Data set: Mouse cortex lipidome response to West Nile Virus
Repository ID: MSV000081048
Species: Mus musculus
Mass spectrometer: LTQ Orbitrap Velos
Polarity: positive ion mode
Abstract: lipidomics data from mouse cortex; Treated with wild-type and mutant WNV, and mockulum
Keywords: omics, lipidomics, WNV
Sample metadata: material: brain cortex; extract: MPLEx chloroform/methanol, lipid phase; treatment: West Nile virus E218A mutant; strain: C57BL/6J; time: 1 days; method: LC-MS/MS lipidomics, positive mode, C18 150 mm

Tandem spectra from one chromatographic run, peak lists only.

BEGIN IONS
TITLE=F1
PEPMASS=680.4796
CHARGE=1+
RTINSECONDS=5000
662.4823 999
624.5120 414
595.3387 390
663.5426 254
620.3495 209
550.3972 175
608.2927 139
636.2920 138
603.4350 135
581.4859 107
END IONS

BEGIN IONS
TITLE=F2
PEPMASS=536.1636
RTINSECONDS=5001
299.0611 999
281.0505 742
149.0446 549
415.0360 483
344.9760 215
476.8689 215
359.0274 159
221.0840 125
167.0549 119
417.8560 105
END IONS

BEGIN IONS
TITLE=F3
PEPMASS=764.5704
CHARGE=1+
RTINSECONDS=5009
623.5076 999
746.7203 80
747.5992 73
624.2292 44
184.0409 44
679.3960 38
704.5386 31
END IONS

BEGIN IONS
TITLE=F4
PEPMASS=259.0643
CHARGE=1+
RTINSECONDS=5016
213.1714 999
241.2144 994
175.1666 821
240.2484 716
217.0409 608
230.1270 529
242.2132 513
90.1011 311
153.0250 283
215.0592 281
END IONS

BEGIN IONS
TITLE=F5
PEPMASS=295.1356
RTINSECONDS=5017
277.1924 999
235.0980 407
249.1927 182
207.0573 166
253.1185 158
221.0991 145
278.1436 106
259.1817 101
237.0902 93
137.0227 83
END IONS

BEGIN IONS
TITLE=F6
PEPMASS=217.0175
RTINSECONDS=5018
199.0654 999
155.0820 624
156.9579 558
161.1178 308
189.1930 206
173.0337 176
158.0211 135
147.0447 133
128.9574 94
143.1269 50
END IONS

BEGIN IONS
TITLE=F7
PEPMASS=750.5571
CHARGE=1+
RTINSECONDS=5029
707.6267 999
690.5402 701
732.5665 675
665.0530 559
390.3279 494
609.4897 410
733.4191 373
652.6483 317
714.2677 293
364.2363 271
END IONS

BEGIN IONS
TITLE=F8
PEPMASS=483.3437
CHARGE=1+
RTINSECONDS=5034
483.3381 999
465.2842 90
466.3868 80
423.1749 41
329.0835 35
353.1907 27
398.1131 26
409.2473 25
425.1521 23
424.3031 21
END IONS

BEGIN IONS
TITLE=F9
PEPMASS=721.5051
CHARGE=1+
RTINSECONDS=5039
703.1970 999
703.9816 848
636.3009 629
661.4991 599
623.7008 562
601.6611 536
704.8286 497
647.6227 459
551.2407 431
633.4766 419
END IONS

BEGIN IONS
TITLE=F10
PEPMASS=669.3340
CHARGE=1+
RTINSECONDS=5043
311.2867 999
283.2701 889
611.0176 640
609.4852 515
584.1516 505
650.6144 466
550.9202 445
651.4675 429
312.2748 200
381.2567 195
END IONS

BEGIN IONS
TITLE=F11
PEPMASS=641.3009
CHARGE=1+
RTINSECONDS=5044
624.3867 999
581.3525 808
455.2741 754
623.5010 613
622.7834 519
313.2856 511
265.1274 394
582.9116 392
433.2161 377
497.3172 342
END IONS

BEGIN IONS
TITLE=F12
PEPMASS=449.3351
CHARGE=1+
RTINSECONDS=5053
220.0769 999
358.2512 955
252.8026 924
90.8922 872
278.3426 800
END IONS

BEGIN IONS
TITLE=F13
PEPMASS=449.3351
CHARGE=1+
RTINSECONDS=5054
431.3500 999
432.1051 515
389.2446 368
290.1368 306
361.1385 212
391.2958 183
141.1119 168
291.2383 139
403.1992 131
405.2045 119
END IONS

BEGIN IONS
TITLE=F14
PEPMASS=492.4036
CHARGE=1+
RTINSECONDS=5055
492.4059 999
447.3278 764
474.4895 545
432.1608 192
475.4360 139
270.2463 128
429.3683 104
407.1227 91
376.2991 61
434.1413 52
END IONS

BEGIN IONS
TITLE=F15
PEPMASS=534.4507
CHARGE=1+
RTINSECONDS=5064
517.4139 999
516.4246 804
474.2004 411
499.1089 280
446.5059 214
449.2953 191
448.6882 160
475.8754 147
490.3378 139
312.2690 126
END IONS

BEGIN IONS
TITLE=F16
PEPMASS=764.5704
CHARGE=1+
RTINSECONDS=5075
623.4753 999
764.5809 145
746.6144 68
747.4635 55
706.9019 49
679.6047 48
END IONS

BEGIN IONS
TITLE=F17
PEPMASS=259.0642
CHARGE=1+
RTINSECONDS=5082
240.1646 999
230.2362 695
199.1360 647
241.1082 588
175.1367 570
131.0584 331
213.1371 238
201.0723 229
217.0366 226
231.0539 197
END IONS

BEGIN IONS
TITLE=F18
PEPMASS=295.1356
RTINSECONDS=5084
277.1875 999
234.9794 220
259.1528 135
237.1219 114
253.2031 94
177.1204 89
181.2338 89
221.1314 88
249.1564 83
207.0807 73
END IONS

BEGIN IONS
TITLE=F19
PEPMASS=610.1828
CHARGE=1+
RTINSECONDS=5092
355.0692 999
285.0089 295
221.0839 291
299.0612 210
283.2625 195
149.0445 168
239.0945 146
281.0507 127
400.9832 97
415.0352 96
END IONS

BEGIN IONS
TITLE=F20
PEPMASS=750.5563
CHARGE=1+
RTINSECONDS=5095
609.6404 999
390.2913 759
665.3928 552
732.7786 539
731.9578 502
689.8164 483
690.5659 450
652.6652 388
707.6208 322
365.2491 312
END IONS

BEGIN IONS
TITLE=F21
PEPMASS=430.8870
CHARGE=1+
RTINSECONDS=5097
320.8131 999
318.8577 540
208.8290 87
311.2582 67
413.2318 47
210.9365 39
343.0940 31
END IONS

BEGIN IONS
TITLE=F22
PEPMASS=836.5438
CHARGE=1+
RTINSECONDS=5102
651.6071 999
552.2495 254
537.5832 142
777.6122 131
748.5858 128
508.4577 118
553.2360 100
822.7142 100
818.6467 94
776.6594 67
END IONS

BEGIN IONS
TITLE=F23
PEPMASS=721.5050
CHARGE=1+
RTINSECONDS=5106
703.4539 999
661.3472 540
533.3085 447
623.6982 362
647.4526 351
636.1647 340
489.2688 320
704.2596 297
663.5608 277
689.6272 239
END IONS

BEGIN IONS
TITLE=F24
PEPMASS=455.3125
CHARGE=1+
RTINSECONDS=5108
455.3101 999
318.0866 165
123.0413 120
209.0784 105
218.9887 97
315.1555 82
329.1722 81
302.9339 76
325.1628 75
267.1185 74
END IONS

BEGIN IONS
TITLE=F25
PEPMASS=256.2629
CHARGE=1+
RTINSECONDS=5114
238.2492 999
239.2289 418
214.0831 280
181.1194 266
139.0407 223
177.0540 209
196.2000 196
138.1203 191
186.1870 164
154.1992 153
END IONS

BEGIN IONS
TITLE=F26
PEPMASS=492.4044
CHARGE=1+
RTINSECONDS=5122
447.3513 999
432.2514 317
474.3099 313
475.3243 200
270.1756 141
406.9605 110
457.2432 85
410.0557 79
433.2969 71
456.3194 65
END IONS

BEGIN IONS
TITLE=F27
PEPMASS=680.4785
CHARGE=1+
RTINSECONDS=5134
662.5450 999
624.5076 476
620.3705 332
592.4926 251
663.4172 242
595.1721 228
635.4781 166
432.2225 161
578.3203 160
506.4731 156
END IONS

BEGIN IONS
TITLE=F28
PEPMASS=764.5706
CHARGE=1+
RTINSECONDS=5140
623.5110 999
746.5988 81
704.5408 72
706.9794 69
679.2767 62
747.6506 51
184.0030 39
END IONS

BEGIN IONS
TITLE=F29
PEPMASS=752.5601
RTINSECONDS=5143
392.3333 999
734.6937 719
709.6296 700
364.1414 676
361.2443 459
693.5654 398
735.6628 379
733.9025 331
389.2491 270
646.0938 270
END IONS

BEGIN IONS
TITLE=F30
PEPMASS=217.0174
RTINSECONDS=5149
157.1573 999
155.0579 807
199.1207 744
173.1406 699
175.0224 248
119.0059 160
101.1063 131
107.0987 130
147.0809 129
198.2484 100
END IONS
